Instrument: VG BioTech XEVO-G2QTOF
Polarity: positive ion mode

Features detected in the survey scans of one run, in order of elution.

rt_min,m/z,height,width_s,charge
12.91,124.957,1.3e2,2,-
12.91,186.949,1.3e2,2,-
12.91,284.911,4.8e2,4,-
12.91,249.914,3.1e2,4,-
12.91,258.886,3.0e2,6,-
12.91,354.843,2.0e2,2,-
12.94,254.916,6.0e2,5,-
12.94,341.813,2.0e2,3,-
12.94,253.916,1.6e2,3,-
12.94,144.982,3.2e2,7,-
12.94,213.890,1.6e2,4,-
12.94,193.005,1.2e2,3,-
12.95,112.520,2.6e2,3,-
12.95,137.962,1.8e2,7,-
12.95,140.951,1.8e2,6,-
12.95,149.928,1.8e2,14,-
12.95,283.913,1.8e2,8,-
12.95,199.982,1.7e2,4,-
12.95,114.016,1.6e2,4,-
12.95,239.889,1.5e2,3,-
12.95,153.955,1.2e2,6,-
12.96,91.505,2.3e2,3,-
12.96,274.857,1.2e2,7,-
12.96,127.969,1.2e2,5,-
12.97,146.979,1.8e2,7,-
12.97,242.880,1.4e2,7,-
12.97,126.952,1.2e2,3,-
12.97,102.011,1.2e2,3,-
12.97,158.991,1.6e2,5,-
12.97,147.934,1.3e2,4,-
12.98,186.982,3.3e2,8,-
12.98,181.977,2.0e2,10,-
12.98,112.518,1.8e2,5,-
12.99,178.989,2.1e2,8,-
12.99,190.954,1.4e2,4,-
13.00,167.993,2.7e2,4,-
13.01,109.022,2.5e2,9,-
13.01,128.971,1.8e2,3,-
13.02,169.969,7.3e2,11,-
13.02,110.520,6.4e2,4,-
13.02,98.512,3.2e2,16,-
13.02,149.985,2.7e2,9,-
13.02,159.962,2.1e2,4,-
13.02,90.006,1.6e2,6,-
13.02,219.924,1.3e2,4,-
13.02,287.886,1.2e2,5,-
13.03,202.951,4.2e2,7,-
13.03,169.964,2.9e2,8,2
13.03,149.933,2.0e2,6,-
13.03,156.991,1.7e2,12,-
13.03,139.968,1.6e2,9,-
13.03,166.989,1.6e2,8,-
13.03,115.965,1.3e2,19,-
13.03,114.965,1.3e2,13,-
13.03,167.980,1.3e2,9,-
13.05,158.005,2.6e2,4,-
13.05,187.958,1.4e2,8,-
13.05,170.967,1.4e2,8,-
13.05,234.945,1.3e2,9,-
13.08,147.969,2.9e2,6,-
13.08,111.968,2.4e2,5,-
13.08,143.962,2.1e2,7,-
13.08,193.926,1.6e2,6,-
13.09,169.979,5.7e2,11,-
13.09,202.954,3.3e2,14,-
13.09,131.968,1.9e2,7,-
13.09,149.989,1.5e2,4,-
13.10,182.958,3.3e2,11,-
13.10,180.989,1.8e2,4,-
13.11,195.989,2.2e2,10,-
13.11,145.925,1.9e2,7,-
13.11,258.895,1.4e2,9,-
13.12,147.930,1.7e2,17,-
13.14,111.984,1.8e2,16,-
13.14,110.522,1.5e2,8,-
13.14,200.994,1.3e2,9,-
13.15,111.518,1.3e2,5,-
13.16,180.988,2.6e2,6,-
13.16,155.970,1.7e2,5,-
13.16,112.955,1.4e2,11,-
13.16,185.960,1.2e2,9,-
13.17,154.966,5.6e2,14,-
13.17,182.962,4.9e2,9,-
13.21,169.975,4.7e2,12,1
13.21,241.885,3.3e2,7,-
13.21,186.982,3.1e2,5,-
13.21,195.997,1.2e2,7,-
13.22,125.967,1.2e2,7,-
13.23,117.936,1.8e2,4,-
13.23,169.963,1.4e2,5,-
13.26,142.960,3.8e2,6,-
13.26,195.995,1.6e2,3,-
13.27,258.887,3.6e2,17,-
13.27,96.961,3.5e2,19,-
13.27,159.960,2.3e2,4,-
13.27,131.964,1.6e2,4,-
13.28,159.965,5.3e2,15,-
13.28,156.965,3.4e2,23,-
13.28,219.927,1.5e2,4,-
13.29,114.972,1.5e2,9,-
13.29,145.955,1.2e2,7,-
13.30,159.969,5.8e2,5,-
13.30,90.505,1.6e2,6,-
13.30,131.923,1.2e2,6,-
13.35,111.017,2.0e2,5,-
13.35,193.931,1.4e2,6,-
13.35,140.993,1.3e2,7,-
13.36,169.966,2.8e2,5,-
13.36,195.995,1.2e2,7,-
13.37,128.971,2.8e2,5,-
13.37,184.961,1.7e2,6,-
13.37,183.984,1.4e2,2,-
13.38,303.882,1.9e2,4,-
13.38,148.975,1.3e2,10,-
13.38,169.978,2.0e2,2,-
13.39,180.988,1.2e2,4,-
13.40,147.929,1.8e2,3,-
13.40,145.931,1.8e2,4,-
13.40,149.929,1.7e2,2,-
13.41,158.004,2.0e2,2,-
13.41,241.885,1.7e2,8,-
13.41,131.930,1.7e2,7,-
13.42,117.934,2.6e2,9,-
13.42,171.998,2.1e2,4,-
13.42,128.967,1.8e2,2,-
13.43,114.969,1.7e2,3,-
13.43,187.963,1.3e2,4,-
13.44,156.964,3.5e2,11,-
13.44,131.963,1.4e2,4,-
13.45,143.959,5.3e2,23,-
13.45,140.997,2.6e2,4,-
13.45,172.973,1.3e2,5,-
13.49,163.940,3.5e2,9,-
13.49,172.957,1.3e2,6,-
13.49,154.989,2.4e2,6,-
13.49,187.966,1.3e2,6,-
13.50,145.953,2.0e2,10,-
13.51,112.956,1.8e2,5,-
13.51,128.971,1.3e2,3,-
13.52,186.983,1.2e2,2,-
13.53,139.963,5.2e2,14,-
13.53,258.884,2.6e2,27,-
13.53,97.968,4.4e2,8,-
13.53,161.967,1.4e2,9,-
13.53,89.941,1.2e2,3,-
13.54,159.967,7.1e2,18,-
13.54,145.928,2.6e2,8,-
13.54,146.938,2.1e2,5,-
13.54,147.932,1.4e2,4,-
13.54,182.956,1.2e2,6,-
13.55,171.997,1.5e2,2,-
13.55,156.964,2.1e2,7,-
13.55,131.971,1.7e2,2,-
13.55,193.931,1.4e2,3,-
13.57,143.962,3.3e2,4,-
13.57,142.966,3.2e2,3,-
13.57,303.886,1.3e2,2,-
13.58,131.928,1.3e2,4,-
13.58,164.946,1.2e2,6,-
13.58,154.966,2.5e2,13,-
13.58,110.022,1.8e2,3,-
13.59,114.971,1.6e2,3,-
13.59,137.963,1.2e2,5,-
13.60,97.969,3.1e2,6,-
13.60,107.946,1.3e2,5,-
13.63,145.926,3.2e2,5,-
13.63,136.953,2.1e2,7,-
13.64,156.970,1.6e2,3,-
13.64,241.887,1.4e2,5,-
13.64,186.982,1.3e2,4,-
13.65,146.935,2.8e2,7,-
13.65,164.949,2.0e2,6,-
13.66,136.951,2.9e2,5,-
13.66,263.862,1.3e2,2,-
13.66,111.018,1.2e2,2,-
13.67,107.949,3.4e2,1,-
13.67,186.978,1.3e2,5,-
13.68,145.952,2.6e2,3,-
13.69,117.937,3.2e2,5,-
13.70,139.966,2.9e2,3,-
13.70,258.878,1.5e2,1,-
13.71,180.988,1.5e2,2,-
13.71,184.984,2.8e2,20,-
13.71,156.966,2.2e2,4,-
13.71,96.959,1.6e2,2,-
13.71,187.962,1.2e2,3,-
13.72,96.961,1.4e2,6,-
13.72,287.889,1.2e2,3,-
13.72,142.960,5.4e2,9,-
13.72,145.926,2.1e2,2,-
13.72,149.929,1.3e2,7,-
13.73,184.988,2.6e2,4,-
13.73,136.952,2.6e2,6,-
13.73,149.939,1.3e2,5,-
13.74,145.956,1.9e2,6,-
13.74,154.971,1.2e2,1,-
13.75,163.942,4.4e2,3,-
13.75,164.946,2.4e2,3,-
13.75,258.884,1.6e2,4,-
13.75,137.965,1.2e2,5,-
